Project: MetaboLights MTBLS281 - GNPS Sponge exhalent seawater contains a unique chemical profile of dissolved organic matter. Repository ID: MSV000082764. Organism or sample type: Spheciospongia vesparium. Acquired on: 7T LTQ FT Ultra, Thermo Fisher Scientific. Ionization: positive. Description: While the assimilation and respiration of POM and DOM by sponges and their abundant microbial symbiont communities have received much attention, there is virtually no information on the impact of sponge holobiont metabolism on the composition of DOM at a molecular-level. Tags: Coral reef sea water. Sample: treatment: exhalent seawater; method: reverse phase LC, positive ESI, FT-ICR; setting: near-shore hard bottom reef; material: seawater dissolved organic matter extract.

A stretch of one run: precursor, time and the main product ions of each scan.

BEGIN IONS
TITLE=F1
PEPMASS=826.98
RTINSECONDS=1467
481.0767 19
507.1243 16
562.1549 52
591.0854 12
655.2308 27
676.4678 29
681.4823 23
699.9120 33
711.8318 28
746.4387 100
749.4638 24
764.6660 28
778.0428 28
781.0332 16
782.6637 24
799.7204 27
803.3303 21
808.2079 34
END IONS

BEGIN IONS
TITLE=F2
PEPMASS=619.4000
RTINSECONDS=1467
361.1436 6
408.9759 3
419.2629 7
456.2429 3
459.1635 3
503.0912 3
503.5985 3
550.9191 4
560.0081 3
561.2316 3
573.3390 3
576.4547 6
583.0967 10
586.8647 3
601.1525 10
602.5280 5
617.3180 5
619.4044 100
END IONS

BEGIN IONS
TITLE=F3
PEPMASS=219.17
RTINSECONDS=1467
105.0628 4
127.0423 5
135.1198 7
149.1563 10
160.0030 4
161.1655 15
163.0310 24
168.8869 6
173.1362 5
176.0114 6
177.0709 33
178.1276 11
187.1121 5
189.1953 6
191.1493 18
201.0687 34
202.0505 11
203.0969 100
END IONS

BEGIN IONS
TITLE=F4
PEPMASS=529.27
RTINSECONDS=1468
227.1585 9
285.2252 12
301.9179 11
353.3082 9
367.3515 21
373.2379 10
381.7300 17
401.2376 19
414.4240 13
451.0172 21
458.9141 10
465.1868 9
485.3766 32
486.4315 9
491.1261 9
510.2095 10
511.1513 100
512.1463 38
END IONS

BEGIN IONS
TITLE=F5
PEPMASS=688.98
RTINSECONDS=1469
260.2176 34
310.2863 85
324.8251 34
335.1800 32
359.1600 31
398.3142 29
435.0855 45
517.3970 36
521.4002 81
561.3693 65
566.0153 36
568.7891 25
573.1530 81
608.3683 34
615.2803 46
627.1801 28
644.5589 41
671.4893 100
END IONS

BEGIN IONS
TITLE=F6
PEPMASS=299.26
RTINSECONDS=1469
135.0714 5
172.1624 4
183.0125 4
215.0167 4
217.0331 5
235.1389 4
237.2027 4
241.2335 4
253.2007 12
256.0923 6
257.2661 7
258.0865 5
263.1651 14
267.2926 10
268.1167 5
271.1837 16
281.2050 100
282.1084 13
END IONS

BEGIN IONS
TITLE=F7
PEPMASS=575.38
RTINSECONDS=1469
283.0205 2
319.2169 3
341.2673 2
361.2228 2
389.0968 2
401.3978 2
415.2238 3
434.4244 3
447.9471 4
478.2698 2
516.6737 2
528.7974 4
531.5327 2
540.2172 3
548.1945 4
557.0176 16
557.9098 5
575.3742 100
END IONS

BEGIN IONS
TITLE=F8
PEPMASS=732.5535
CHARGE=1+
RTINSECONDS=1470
334.9995 37
359.1543 28
478.4091 100
538.0001 27
542.3106 35
577.5850 44
586.4677 59
604.9092 84
605.6744 35
606.3619 22
612.3679 38
649.0399 49
658.6588 45
669.3949 33
670.8969 59
687.1179 34
688.9884 48
714.2323 85
END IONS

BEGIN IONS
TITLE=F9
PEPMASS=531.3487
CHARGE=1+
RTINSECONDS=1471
233.1622 15
239.0943 22
251.0888 33
277.2343 14
331.3061 63
403.2272 13
445.1812 14
449.3021 21
455.2508 22
471.1664 63
473.4395 37
485.0618 34
487.3080 39
495.4987 24
498.8201 59
504.2676 13
513.0676 100
513.9047 32
END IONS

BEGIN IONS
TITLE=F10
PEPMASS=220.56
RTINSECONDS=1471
136.9823 12
148.1465 12
150.1645 15
161.0566 27
164.1408 17
173.9992 39
175.0634 15
176.0218 21
177.0644 46
177.9559 37
179.0954 27
192.0844 22
193.0386 38
202.0850 95
203.0675 100
204.0579 65
205.0070 34
206.1476 14
END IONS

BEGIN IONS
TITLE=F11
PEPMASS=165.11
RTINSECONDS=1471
59.0006 8
82.0844 5
83.0415 12
94.9924 4
107.0219 17
109.0885 22
119.0341 17
120.0154 17
120.9385 14
122.0668 11
122.9318 18
123.9259 82
136.1666 3
137.0173 31
138.1330 8
146.9871 34
147.9929 100
149.9828 7
END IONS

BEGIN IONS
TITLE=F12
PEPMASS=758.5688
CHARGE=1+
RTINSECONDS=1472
392.2138 13
434.1990 13
484.4530 17
508.3961 49
536.4767 40
555.4084 50
598.7485 73
639.3102 43
643.2534 100
679.1932 15
699.2450 39
703.5308 32
714.7216 40
722.5084 22
731.1036 39
740.0298 76
740.6089 18
741.3867 41
END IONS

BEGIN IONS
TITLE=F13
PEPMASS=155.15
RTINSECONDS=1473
72.9130 100
83.1104 3
84.0150 2
96.9201 3
108.9405 5
112.9107 2
113.9078 13
127.0115 4
136.9774 25
END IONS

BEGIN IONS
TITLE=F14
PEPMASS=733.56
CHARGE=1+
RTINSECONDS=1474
213.0741 33
309.1562 35
375.7065 28
476.3714 22
495.2860 30
527.2615 42
559.0399 22
573.5605 76
582.3392 33
603.0982 43
651.9510 63
671.4974 52
687.1023 29
697.8144 69
705.0959 44
705.6398 36
714.9054 84
715.4221 100
END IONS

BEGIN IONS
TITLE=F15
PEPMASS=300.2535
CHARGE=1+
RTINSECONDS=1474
161.0193 9
182.9362 14
196.9581 18
222.9752 12
240.0860 13
241.1201 29
242.1425 9
244.1132 16
254.1404 18
256.1761 19
257.0228 14
258.2327 17
264.2331 14
272.2385 37
273.1162 18
282.1548 100
283.0722 33
285.0607 17
END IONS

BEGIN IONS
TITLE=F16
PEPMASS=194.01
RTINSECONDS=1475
58.0331 12
109.9974 15
123.8301 10
124.9856 16
130.0215 11
133.8474 20
135.0919 64
135.9589 19
137.0214 24
147.8809 18
148.8378 18
152.0488 34
152.9418 30
165.1507 22
165.9786 64
176.1133 100
177.0388 15
179.0845 21
END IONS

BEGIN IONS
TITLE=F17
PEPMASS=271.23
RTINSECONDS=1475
123.0346 7
124.9899 8
141.0780 9
195.9967 20
196.9385 25
201.2085 10
213.1095 12
215.0117 15
226.1860 9
228.1913 10
229.2327 23
230.1945 8
235.1643 21
243.1918 19
244.0043 9
253.0666 100
254.1685 16
256.2518 15
END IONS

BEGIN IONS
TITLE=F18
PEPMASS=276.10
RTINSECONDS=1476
148.0595 11
186.1876 15
201.2205 8
214.2025 11
216.2486 10
217.2713 10
218.1772 11
230.0654 18
232.0616 31
233.1759 15
234.1239 23
246.9490 10
248.0775 23
252.1441 8
256.9987 16
258.1733 100
259.0666 13
261.1288 8
END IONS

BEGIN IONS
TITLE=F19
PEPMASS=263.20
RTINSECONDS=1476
135.1013 9
138.1458 6
147.1306 11
151.0996 5
189.1877 25
193.1557 4
203.1220 12
204.2428 8
206.9214 6
213.0490 25
217.0131 10
219.1265 4
221.0532 6
231.0818 100
233.0491 4
235.2004 5
245.0846 69
245.7861 10
END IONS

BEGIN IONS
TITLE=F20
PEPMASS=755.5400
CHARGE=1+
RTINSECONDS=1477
325.2063 6
361.0783 6
457.0959 9
551.5209 10
572.4567 11
638.1149 9
667.6506 7
671.3647 10
673.5966 8
675.1620 7
693.1252 19
695.5652 36
696.2738 100
701.2722 24
717.3325 25
719.3638 6
720.4500 7
737.3056 44
END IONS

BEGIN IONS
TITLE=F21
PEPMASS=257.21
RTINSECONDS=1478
145.1071 4
189.1720 11
195.0933 5
197.1933 7
197.9899 6
207.0229 69
211.1604 6
212.0576 7
214.0886 17
215.0838 11
216.0570 5
224.9075 100
227.2018 5
229.0679 25
239.0680 98
240.1472 14
242.2156 5
243.0491 6
END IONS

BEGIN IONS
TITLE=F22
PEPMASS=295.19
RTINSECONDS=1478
168.9274 5
207.1274 10
213.0567 12
221.1221 7
222.9771 6
224.2065 12
227.0525 16
231.0648 6
235.0183 8
237.1840 6
249.0414 16
251.1619 5
254.1669 6
258.9973 12
267.0675 27
277.1654 100
278.1939 11
280.1536 10
END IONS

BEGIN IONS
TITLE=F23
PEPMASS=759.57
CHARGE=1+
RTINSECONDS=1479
268.9920 63
304.9728 54
345.2421 57
369.2255 37
449.0335 40
476.0397 35
505.0133 70
566.8958 49
626.9583 81
640.2819 33
662.0667 41
683.7772 31
697.0303 30
715.2863 35
722.9846 37
726.9859 43
741.1244 100
743.0630 67
END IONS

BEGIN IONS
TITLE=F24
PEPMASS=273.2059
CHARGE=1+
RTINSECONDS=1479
185.0874 6
199.0216 51
216.9845 7
241.0539 100
255.1897 7
259.0826 11
END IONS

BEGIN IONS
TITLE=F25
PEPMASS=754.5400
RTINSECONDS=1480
285.2593 3
343.0756 3
412.3897 3
427.0696 3
453.2869 4
464.0691 3
478.6765 3
571.1435 9
571.8469 4
631.2585 3
651.1835 5
673.8397 5
694.8530 10
695.3768 100
717.1425 2
718.1707 6
735.8694 5
736.9390 4
END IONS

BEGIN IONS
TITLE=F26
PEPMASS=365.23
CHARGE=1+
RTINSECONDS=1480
187.1360 3
238.9736 4
263.2493 3
266.1156 3
294.3055 4
303.1502 4
306.0858 4
309.1787 100
311.1334 5
319.0989 17
321.0782 3
333.1913 5
334.2859 3
335.0571 3
346.1226 13
347.0659 37
348.2365 12
350.2711 4
END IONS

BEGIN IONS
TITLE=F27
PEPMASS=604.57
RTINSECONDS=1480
222.1413 43
428.2566 47
429.2673 40
430.2219 41
458.3999 93
459.3347 67
477.5722 52
485.1359 49
504.9090 51
505.5888 43
524.9924 86
543.3600 54
545.3797 100
546.0962 46
561.3937 83
573.4016 54
585.9290 90
604.5742 87
END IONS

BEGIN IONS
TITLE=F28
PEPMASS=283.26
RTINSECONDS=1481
138.8304 3
157.0024 4
167.0785 3
171.2124 5
183.0408 3
185.0135 8
199.0068 6
212.9198 5
227.1708 7
237.0013 5
239.1118 9
240.9946 6
242.2259 6
247.1541 21
251.0257 5
255.2031 9
265.1426 100
265.9819 9
END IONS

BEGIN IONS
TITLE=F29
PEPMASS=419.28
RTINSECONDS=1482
180.8012 7
254.1508 7
290.3486 9
293.1180 100
333.0640 13
339.2538 10
347.2502 8
361.2980 11
363.1824 7
365.3603 7
374.9351 6
383.2174 13
391.2559 9
391.8392 7
400.4377 9
401.1644 97
402.0637 15
404.0183 7
END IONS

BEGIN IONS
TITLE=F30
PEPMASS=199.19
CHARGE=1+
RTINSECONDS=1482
69.9271 7
80.9368 9
82.9607 17
98.0050 15
99.9762 14
106.8835 8
121.0973 8
121.9108 10
128.1337 8
138.9495 6
141.0072 9
143.0437 8
153.0628 16
156.9811 17
162.9895 10
167.1465 12
181.0141 100
185.0375 6
END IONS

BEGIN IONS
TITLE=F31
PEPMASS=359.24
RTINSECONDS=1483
174.9918 6
265.2080 6
277.1667 6
285.1231 13
295.1924 8
300.1713 12
303.0777 7
313.0911 6
315.1109 14
317.3703 9
318.3756 11
323.2083 11
330.1096 9
331.3660 13
332.0360 9
340.2882 9
341.1165 100
342.2262 23
END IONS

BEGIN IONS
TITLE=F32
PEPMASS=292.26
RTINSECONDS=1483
219.1438 100
232.0646 3
233.0486 3
248.1089 5
250.1663 3
263.0119 4
264.1259 5
265.1326 2
274.1812 16
275.2135 9
277.1479 6
END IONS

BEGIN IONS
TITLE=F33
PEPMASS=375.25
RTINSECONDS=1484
215.1761 10
249.0664 42
267.1057 9
275.2368 7
289.2282 9
291.2084 12
300.1441 11
315.3201 19
321.2026 9
329.0710 31
331.2306 7
332.1080 9
333.1472 16
339.3925 17
347.2322 14
357.2198 100
358.2117 32
359.2502 8
END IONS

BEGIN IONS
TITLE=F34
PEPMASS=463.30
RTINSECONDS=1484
199.9025 13
275.2053 14
301.0702 20
317.1645 27
336.0921 13
337.0832 41
377.4391 18
383.2315 29
399.4405 13
407.3649 13
417.0420 27
418.0907 34
419.0813 28
420.2768 11
435.2884 22
444.3156 12
445.0859 100
446.1687 52
END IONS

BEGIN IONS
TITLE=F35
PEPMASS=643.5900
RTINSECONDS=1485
296.2017 23
311.8694 10
353.0152 14
433.5314 11
523.2964 15
528.5885 16
539.3704 10
561.5038 16
584.2208 10
591.3145 24
597.0740 10
607.2559 52
613.3718 28
614.1454 10
616.0798 13
625.1045 100
626.0323 33
626.5567 13
END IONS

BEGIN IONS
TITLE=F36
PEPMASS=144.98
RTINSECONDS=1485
55.0789 7
68.8806 7
73.0450 19
81.0399 3
84.0856 8
84.9273 88
85.9606 22
88.0706 9
100.0881 13
101.0746 8
101.9421 6
102.9860 51
114.9132 10
117.0935 18
125.9549 9
126.9954 100
128.0238 5
130.1258 4
END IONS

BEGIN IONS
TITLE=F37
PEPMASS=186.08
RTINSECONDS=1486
108.0935 3
110.9870 2
116.1487 5
125.9530 34
126.9296 21
137.8763 15
140.1635 3
141.8950 6
144.1026 50
145.0946 7
146.1395 4
149.9012 3
156.1131 3
158.0637 10
168.0161 100
169.1201 15
END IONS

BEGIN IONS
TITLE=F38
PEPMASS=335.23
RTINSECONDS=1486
174.8291 5
207.1019 5
220.0865 5
229.0494 5
236.1790 6
249.2088 4
265.1991 7
266.7914 4
275.2762 5
291.1812 12
293.0618 14
299.1592 11
303.1385 7
307.1308 34
317.0841 100
318.2422 11
319.2592 8
320.9353 5
END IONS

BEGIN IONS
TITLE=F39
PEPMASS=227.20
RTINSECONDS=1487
95.1187 4
109.9720 4
143.1577 7
155.0325 3
158.8721 51
165.0357 4
167.9787 17
181.1934 6
183.9926 6
185.0266 5
186.2401 3
187.0911 3
190.9903 13
199.1280 20
200.0493 7
209.0007 100
209.9664 17
212.1437 7
END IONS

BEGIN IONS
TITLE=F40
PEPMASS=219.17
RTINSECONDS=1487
108.9123 4
120.9164 7
135.0207 5
149.0789 15
151.1073 3
159.1113 10
163.0983 13
173.0275 7
173.9604 4
175.1257 6
175.9245 5
176.9987 13
178.0800 5
189.1650 7
190.9483 16
201.0556 71
202.1144 12
203.0792 100
END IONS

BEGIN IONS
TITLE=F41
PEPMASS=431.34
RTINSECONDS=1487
248.2765 4
249.1047 6
285.1157 4
303.1121 13
333.1935 6
347.1444 4
351.1826 7
362.8708 7
371.3120 11
373.1632 8
375.3532 4
385.2188 12
386.7844 9
388.3025 4
395.2403 5
410.7782 4
413.2211 100
414.1420 18
END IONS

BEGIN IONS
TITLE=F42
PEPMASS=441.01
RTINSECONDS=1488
243.2233 14
281.2291 17
313.0733 19
341.0722 21
368.1982 13
373.1571 12
379.2671 13
381.1641 21
382.2132 15
383.1442 13
394.9793 37
396.2269 31
397.2539 26
405.3441 17
408.3143 12
421.7760 31
422.3338 67
423.1629 100
END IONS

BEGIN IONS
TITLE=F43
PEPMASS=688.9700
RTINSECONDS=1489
413.2003 34
419.4096 39
461.9292 46
510.3050 57
556.9965 45
559.3356 58
560.9615 94
576.7446 49
607.1704 70
608.1425 36
621.4026 31
643.1950 64
645.3983 100
653.1439 72
668.8410 55
670.2869 69
670.8549 89
671.4429 95
END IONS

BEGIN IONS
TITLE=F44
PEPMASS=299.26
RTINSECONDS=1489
151.0641 4
172.9866 5
195.1775 5
199.2093 7
202.9383 5
236.0078 4
239.2369 6
240.1084 9
241.0079 4
253.0572 6
255.2767 6
256.1123 8
257.2197 8
263.0569 5
271.1437 7
272.0502 6
281.1173 100
282.1165 22
END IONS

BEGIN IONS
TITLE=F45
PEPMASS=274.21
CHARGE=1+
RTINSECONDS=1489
143.8614 10
161.0150 13
162.0250 9
178.0187 11
199.1470 17
199.9389 26
214.0548 16
215.0383 17
218.1546 16
228.1653 14
229.2080 13
230.0021 13
231.1322 18
231.7936 11
242.1566 92
246.1714 34
256.0787 100
257.1587 16
END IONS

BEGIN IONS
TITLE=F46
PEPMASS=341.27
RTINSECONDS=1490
173.0594 9
212.2460 12
223.1450 8
238.9454 8
242.9656 8
254.2399 13
261.2405 8
281.1109 11
285.2813 16
297.1928 32
298.0352 9
299.2415 13
301.0696 9
305.0742 32
313.3347 10
323.1328 100
324.1950 32
326.1341 16
END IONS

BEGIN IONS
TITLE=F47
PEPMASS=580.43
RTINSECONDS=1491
334.3234 8
396.2153 9
418.3029 7
452.3339 7
463.0037 15
494.4852 9
499.6902 11
507.2186 6
511.2288 7
516.4637 11
521.0833 7
522.1509 8
523.0756 8
536.2245 6
537.2344 21
552.3954 10
562.2790 100
570.6831 6
END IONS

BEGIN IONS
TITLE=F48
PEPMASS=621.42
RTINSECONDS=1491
225.2301 12
351.3241 10
354.9875 16
365.2062 18
377.3501 13
461.0321 27
493.2396 12
496.8127 17
505.4706 16
529.4841 16
561.3318 11
563.3155 27
577.2784 35
586.0067 13
591.5464 16
593.6317 18
603.2883 100
603.9932 16
END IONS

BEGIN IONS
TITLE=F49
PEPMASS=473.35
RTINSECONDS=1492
217.0326 7
295.1481 6
327.1133 7
345.1593 12
346.2750 8
405.2709 7
409.4871 7
413.2741 100
415.1135 10
427.3484 6
429.1394 16
431.3575 74
437.3810 7
444.9027 6
446.2955 6
451.7366 8
455.1432 47
456.1495 12
END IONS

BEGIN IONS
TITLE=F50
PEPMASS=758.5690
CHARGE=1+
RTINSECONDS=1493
350.8936 17
458.3229 18
466.9728 21
549.7686 26
613.5936 17
630.1772 19
633.4264 19
653.9664 42
661.0447 22
678.1700 18
700.5754 19
712.4839 21
714.0923 22
720.0964 25
723.4520 15
730.4157 31
739.8817 50
740.5651 100
END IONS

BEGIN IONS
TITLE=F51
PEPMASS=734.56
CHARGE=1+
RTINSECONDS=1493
271.9506 30
334.3138 69
392.6707 23
499.8643 23
560.0796 38
584.9501 31
608.5787 34
636.4917 30
639.3939 42
653.7028 27
656.3063 37
687.9359 45
688.6205 29
689.2051 24
690.5315 64
704.4717 66
715.8468 100
716.9639 32
END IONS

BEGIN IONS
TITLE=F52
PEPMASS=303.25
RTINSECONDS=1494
179.1052 2
192.9515 3
214.1992 2
215.1340 3
218.1747 3
227.1481 4
242.8974 2
244.1527 5
245.2462 3
257.1656 4
260.1525 4
261.0775 4
263.1949 2
267.2443 2
275.2439 3
285.2027 100
286.2396 8
293.8106 2
END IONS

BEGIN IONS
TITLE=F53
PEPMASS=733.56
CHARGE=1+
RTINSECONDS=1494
345.3341 12
370.4353 24
387.4526 6
438.3631 6
441.1022 13
473.3132 12
478.5666 7
494.3589 13
599.2506 6
603.4052 11
677.2605 6
678.7583 8
687.1577 11
689.0605 14
690.2821 21
698.4178 8
710.3348 12
715.2905 100
END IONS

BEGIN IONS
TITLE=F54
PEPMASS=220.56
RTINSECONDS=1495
136.0526 17
146.1573 11
150.0788 15
160.0365 13
161.0569 22
162.0202 18
174.0752 11
176.2169 11
177.0642 19
178.1095 51
179.1613 25
188.0943 12
192.0685 23
193.0868 22
202.1174 100
203.0602 68
204.1866 39
205.0675 10
END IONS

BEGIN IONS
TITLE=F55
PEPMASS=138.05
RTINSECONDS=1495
67.0000 5
82.0000 6
93.9582 13
96.9700 75
109.9737 100
111.0000 4
120.0062 30
121.0727 30
END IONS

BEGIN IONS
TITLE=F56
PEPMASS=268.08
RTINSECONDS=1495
110.0222 2
168.9626 2
193.9496 100
195.1104 2
209.0659 2
210.2423 4
223.2828 2
225.1629 5
225.8739 2
228.1718 4
235.9809 4
239.9997 4
241.2708 3
250.0168 24
251.0794 6
END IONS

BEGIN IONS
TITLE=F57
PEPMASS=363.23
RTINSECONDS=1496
226.8559 6
281.3507 7
291.3164 8
293.2931 8
299.2803 5
303.3577 5
304.2108 6
304.9326 10
309.2784 41
319.2899 9
320.3720 9
321.2378 9
331.1493 12
335.0612 7
344.1994 6
344.9949 100
346.0227 14
347.9717 5
END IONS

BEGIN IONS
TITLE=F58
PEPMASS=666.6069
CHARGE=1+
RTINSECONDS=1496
303.0128 20
330.3853 28
339.2393 24
406.4171 26
461.3026 56
467.4746 22
500.2749 24
522.1953 27
540.3894 48
566.3353 35
591.2125 20
598.8348 20
620.8965 21
623.3742 72
630.6332 46
637.9922 22
639.4937 79
648.5627 100
END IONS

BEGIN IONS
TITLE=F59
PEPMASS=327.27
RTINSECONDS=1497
154.8268 4
198.1647 5
202.9860 4
215.1296 7
227.2564 7
242.0923 9
255.1802 5
267.2304 7
271.1988 7
282.2559 11
283.1620 6
285.1226 9
291.0889 14
295.1507 10
299.2305 9
309.1051 100
310.1866 11
317.3377 5
END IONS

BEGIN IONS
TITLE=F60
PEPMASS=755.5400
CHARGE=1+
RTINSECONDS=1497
284.2683 6
409.4942 6
425.1153 6
484.5512 9
542.5089 7
572.3385 11
583.1970 6
595.3121 7
605.2859 13
634.4171 9
672.9332 9
677.0029 7
696.3949 100
711.4495 15
717.3297 12
718.7330 7
737.4438 41
738.3485 19
END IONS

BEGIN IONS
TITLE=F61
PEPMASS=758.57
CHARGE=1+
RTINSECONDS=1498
238.0724 26
293.1452 55
342.7048 17
346.9428 20
353.3700 18
423.4749 22
453.8942 20
473.2023 22
503.4823 25
531.4185 25
627.8124 22
631.5607 31
696.3932 48
699.1233 15
717.0991 58
728.6810 100
741.4153 99
742.2303 36
END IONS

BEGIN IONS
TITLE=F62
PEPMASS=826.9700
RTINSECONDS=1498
335.0941 41
337.2638 33
350.0689 44
397.4501 33
448.1389 39
508.5594 35
711.4763 80
715.4664 80
744.7810 43
757.8687 38
773.3376 48
781.0906 32
783.5860 38
789.0956 68
798.2228 65
799.1672 43
808.8373 29
809.3895 100
END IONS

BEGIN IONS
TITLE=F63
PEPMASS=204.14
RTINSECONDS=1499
119.9396 2
125.9543 67
138.0106 21
144.0433 7
148.1627 6
161.0438 3
162.1714 13
162.9336 5
167.9282 44
171.9957 2
175.1332 3
175.9801 5
186.0267 100
187.0855 6
189.1008 14
202.0012 4
END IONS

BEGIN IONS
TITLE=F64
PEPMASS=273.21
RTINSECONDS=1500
185.1275 8
199.0965 66
201.0576 5
202.0411 6
213.1017 10
214.2517 6
215.1419 11
217.1211 8
227.0380 13
229.1681 9
230.0880 7
231.2772 8
232.0463 10
241.0847 100
245.1875 11
255.1293 45
256.1728 17
258.1715 6
END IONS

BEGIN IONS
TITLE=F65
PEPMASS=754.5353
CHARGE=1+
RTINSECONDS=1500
334.9334 4
465.1543 5
471.2025 3
478.2855 4
506.7857 3
549.5251 10
566.4689 6
571.4759 20
604.5197 7
645.4529 9
672.4952 5
694.5426 3
695.5042 100
707.9782 6
712.2424 5
719.1232 4
723.5809 4
745.3887 8
END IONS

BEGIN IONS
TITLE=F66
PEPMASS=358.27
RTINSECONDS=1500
113.9624 8
164.0651 8
189.0099 7
203.8513 9
221.1647 7
249.1097 6
259.1460 7
299.1740 15
300.1038 21
302.1444 6
312.0734 7
313.2854 58
314.9708 24
316.1331 10
330.0791 9
331.1944 8
340.1981 100
341.1345 36
END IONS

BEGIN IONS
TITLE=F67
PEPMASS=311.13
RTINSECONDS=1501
161.1494 10
209.1885 8
237.0602 7
249.1343 7
251.1377 9
252.2447 20
253.1589 14
257.1586 9
265.1427 33
266.2050 25
267.1165 10
269.1864 11
270.1710 8
278.9681 17
281.1715 8
283.0530 25
293.0644 100
293.8911 26
END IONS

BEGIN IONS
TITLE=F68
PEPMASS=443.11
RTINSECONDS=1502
237.1601 15
255.2045 56
269.3040 18
297.0002 39
315.0864 54
327.0466 17
381.2060 16
382.2310 13
383.0914 24
385.1792 17
396.9855 22
399.3289 14
406.3641 15
407.2953 18
413.1018 14
424.1492 19
425.1140 100
426.2792 28
END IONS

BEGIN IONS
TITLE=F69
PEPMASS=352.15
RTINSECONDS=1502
215.1273 12
253.0279 10
268.1595 8
291.1581 8
291.8872 10
293.1513 12
296.3667 8
306.1643 19
307.0649 11
308.3159 19
310.2975 14
311.3030 12
321.0078 8
323.9809 21
325.1240 8
333.1360 19
334.0502 100
335.1718 33
END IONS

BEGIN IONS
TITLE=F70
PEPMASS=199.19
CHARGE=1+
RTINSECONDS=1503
69.9813 8
72.0365 12
80.9875 11
82.9661 21
94.0645 13
98.0795 19
101.0685 13
107.1459 12
108.1234 10
111.0212 30
138.9902 42
140.1410 15
143.0384 16
153.0774 14
157.0838 17
171.0537 23
180.9204 100
182.1076 30
END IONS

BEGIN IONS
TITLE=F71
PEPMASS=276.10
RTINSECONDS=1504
136.0716 6
165.8685 6
186.9914 7
204.0317 8
216.2333 11
218.1848 10
220.2233 9
230.1884 22
231.1483 5
232.0162 4
233.0870 13
235.1618 6
246.9868 5
248.1820 22
257.2630 11
258.1588 100
259.1488 21
261.2173 19
END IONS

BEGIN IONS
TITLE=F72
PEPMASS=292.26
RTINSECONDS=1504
189.1847 2
219.1140 100
231.1225 2
232.1511 2
233.1865 3
236.1150 3
246.1782 4
264.2177 4
274.1683 24
275.2049 7
END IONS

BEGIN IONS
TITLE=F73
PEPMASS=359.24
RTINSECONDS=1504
242.8980 10
246.1219 10
247.2987 10
259.2771 9
272.3010 9
273.1860 9
288.1071 12
299.0889 21
301.9662 20
313.2008 35
315.2426 20
317.1847 19
322.9614 15
331.2934 24
340.3268 19
341.1727 100
342.2192 36
344.3070 14
END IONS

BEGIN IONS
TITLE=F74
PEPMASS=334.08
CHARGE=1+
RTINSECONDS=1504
188.1986 6
217.1658 7
221.0830 9
242.1346 5
272.0447 8
274.1694 12
275.1765 8
276.0844 4
289.0832 12
290.3125 13
292.0288 10
305.1826 11
306.1538 22
307.0872 7
315.1891 26
316.1501 100
317.2632 10
319.0423 8
END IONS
